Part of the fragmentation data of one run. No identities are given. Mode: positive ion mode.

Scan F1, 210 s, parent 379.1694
(137.044, 764)
(202.122, 10000)
(216.138, 848)
(217.146, 1710)
(320.218, 831)
(348.819, 784)
(369.185, 826)
(379.171, 1475)

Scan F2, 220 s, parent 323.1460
(84.081, 789)
(93.033, 347)
(108.125, 321)
(147.044, 1567)
(204.003, 419)
(242.087, 363)
(323.147, 10000)

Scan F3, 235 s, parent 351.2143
(78.898, 623)
(119.945, 589)
(220.118, 630)
(271.060, 1113)
(309.264, 696)
(323.090, 2175)
(351.213, 10000)

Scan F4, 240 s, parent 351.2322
(85.065, 472)
(95.086, 501)
(107.085, 699)
(119.086, 682)
(133.102, 447)
(137.096, 519)
(157.102, 454)
(171.117, 550)
(174.092, 533)
(195.117, 419)
(197.134, 418)
(199.149, 473)
(209.133, 8560)
(211.149, 446)
(223.149, 504)
(227.144, 1302)
(235.147, 489)
(250.171, 497)
(271.060, 602)
(293.190, 484)
(333.221, 2900)
(351.234, 10000)

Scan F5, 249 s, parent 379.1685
(202.123, 10000)
(203.125, 375)
(216.138, 2294)
(217.146, 1287)
(225.210, 235)
(226.021, 249)
(271.996, 217)
(379.167, 762)

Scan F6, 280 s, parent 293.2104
(55.018, 551)
(67.055, 1373)
(69.070, 676)
(71.086, 735)
(81.070, 1478)
(83.086, 531)
(93.070, 714)
(95.049, 3662)
(95.086, 1989)
(97.101, 645)
(105.070, 636)
(107.086, 598)
(109.101, 1274)
(119.085, 645)
(145.102, 688)
(151.112, 5029)
(163.112, 2346)
(165.127, 740)
(177.127, 608)
(223.133, 821)
(275.200, 839)
(293.208, 10000)

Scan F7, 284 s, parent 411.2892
(69.070, 661)
(81.070, 1107)
(95.086, 1183)
(97.101, 655)
(105.070, 798)
(107.086, 838)
(109.101, 884)
(145.101, 1997)
(157.101, 2122)
(159.117, 732)
(161.096, 956)
(171.117, 750)
(173.096, 923)
(223.148, 732)
(227.144, 759)
(249.165, 819)
(267.174, 2021)
(268.181, 654)
(365.283, 1003)
(393.281, 6367)
(394.285, 750)
(411.286, 10000)

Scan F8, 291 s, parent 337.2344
(61.066, 273)
(157.099, 295)
(175.004, 284)
(209.133, 1422)
(213.163, 295)
(227.144, 347)
(245.942, 362)
(253.286, 290)
(299.781, 379)
(319.221, 2593)
(337.233, 10000)

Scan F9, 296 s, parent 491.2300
(62.918, 286)
(80.948, 2028)
(82.945, 10000)
(123.143, 303)
(143.954, 325)
(453.258, 1783)

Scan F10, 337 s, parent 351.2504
(50.982, 371)
(59.078, 378)
(85.111, 439)
(91.911, 593)
(132.101, 451)
(132.145, 504)
(183.784, 543)
(200.930, 468)
(204.770, 523)
(229.075, 2070)
(229.156, 620)
(344.727, 520)
(351.251, 10000)

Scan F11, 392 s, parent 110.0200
(67.055, 1705)
(72.937, 1472)
(77.999, 676)
(87.004, 10000)
(90.948, 565)
(96.009, 1498)

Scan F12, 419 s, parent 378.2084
(124.829, 578)
(269.198, 541)
(301.218, 670)
(335.166, 3889)
(337.182, 10000)
(355.192, 4160)

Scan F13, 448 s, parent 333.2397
(72.937, 363)
(170.939, 333)
(331.136, 1560)
(333.239, 10000)

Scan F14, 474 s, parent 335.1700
(55.935, 128)
(72.937, 647)
(89.003, 105)
(90.948, 532)
(237.058, 281)
(241.052, 150)
(243.066, 144)
(255.067, 189)
(281.098, 207)
(283.114, 502)
(328.152, 146)
(329.118, 444)
(331.135, 1270)
(333.151, 3347)
(335.167, 10000)

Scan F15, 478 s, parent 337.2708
(54.941, 339)
(74.060, 715)
(89.995, 386)
(185.010, 693)
(189.006, 1000)
(335.152, 453)
(337.271, 10000)

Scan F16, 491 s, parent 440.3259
(158.034, 1516)
(163.836, 149)
(243.220, 173)
(305.280, 834)
(440.326, 10000)

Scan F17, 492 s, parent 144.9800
(62.929, 1909)
(103.956, 1501)
(121.966, 10000)
(144.982, 337)

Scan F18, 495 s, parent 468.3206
(122.914, 591)
(213.088, 739)
(240.109, 567)
(319.261, 1160)
(345.335, 561)
(468.323, 10000)

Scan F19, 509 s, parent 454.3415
(157.984, 174)
(172.049, 1659)
(183.995, 180)
(195.236, 184)
(305.281, 1141)
(454.342, 10000)

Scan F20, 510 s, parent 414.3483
(122.094, 313)
(122.955, 279)
(150.068, 2920)
(151.075, 10000)
(152.082, 483)
(191.107, 3135)
(409.282, 373)
(414.348, 7422)

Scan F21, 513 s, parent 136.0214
(70.942, 286)
(94.899, 2006)
(109.076, 1567)
(136.022, 10000)

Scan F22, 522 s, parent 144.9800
(62.929, 1910)
(103.955, 1437)
(121.966, 10000)
(144.982, 350)

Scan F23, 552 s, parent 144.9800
(62.929, 2039)
(103.956, 1365)
(121.966, 10000)
(144.982, 370)

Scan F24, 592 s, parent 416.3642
(53.039, 410)
(56.071, 347)
(150.067, 2361)
(151.075, 10000)
(152.083, 734)
(177.091, 567)
(189.995, 538)
(191.107, 4021)
(242.917, 507)
(416.366, 5776)

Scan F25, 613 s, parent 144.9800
(62.930, 2026)
(67.083, 229)
(103.955, 1709)
(120.965, 1329)
(121.966, 10000)

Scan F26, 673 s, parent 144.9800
(62.930, 1959)
(103.956, 1046)
(120.965, 228)
(121.966, 10000)

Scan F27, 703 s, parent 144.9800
(62.929, 1938)
(103.956, 1387)
(121.966, 10000)
(144.982, 332)

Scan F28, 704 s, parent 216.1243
(75.038, 710)
(134.071, 1545)
(141.061, 733)
(190.785, 700)
(192.078, 838)
(216.126, 10000)

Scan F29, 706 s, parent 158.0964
(62.929, 511)
(90.977, 4194)
(102.091, 573)
(103.956, 277)
(115.964, 259)
(117.959, 599)
(121.967, 2401)
(135.056, 321)
(135.982, 4783)
(158.097, 10000)

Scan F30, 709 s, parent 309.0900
(66.046, 613)
(81.904, 485)
(90.977, 2666)
(138.993, 682)
(139.080, 566)
(156.896, 704)
(187.177, 576)
(227.035, 1166)
(228.021, 795)
(229.015, 738)
(268.062, 10000)

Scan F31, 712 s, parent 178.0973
(57.935, 400)
(98.961, 765)
(116.972, 10000)
(139.988, 3469)
(148.962, 1412)
(156.969, 403)
(171.978, 392)

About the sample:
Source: Mus musculus
Instrument: Q Exactive
Latitude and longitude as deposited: 40.10 N, 107.25 W
Social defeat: SHC
Strain: C57BL/6N
Time: day 48
Treatment: vehicle (borate-buffered saline)
Setting: chronic disruption of rhythms
Method: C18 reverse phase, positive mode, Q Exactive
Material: feces
Dataset: ONR Primary - Stool
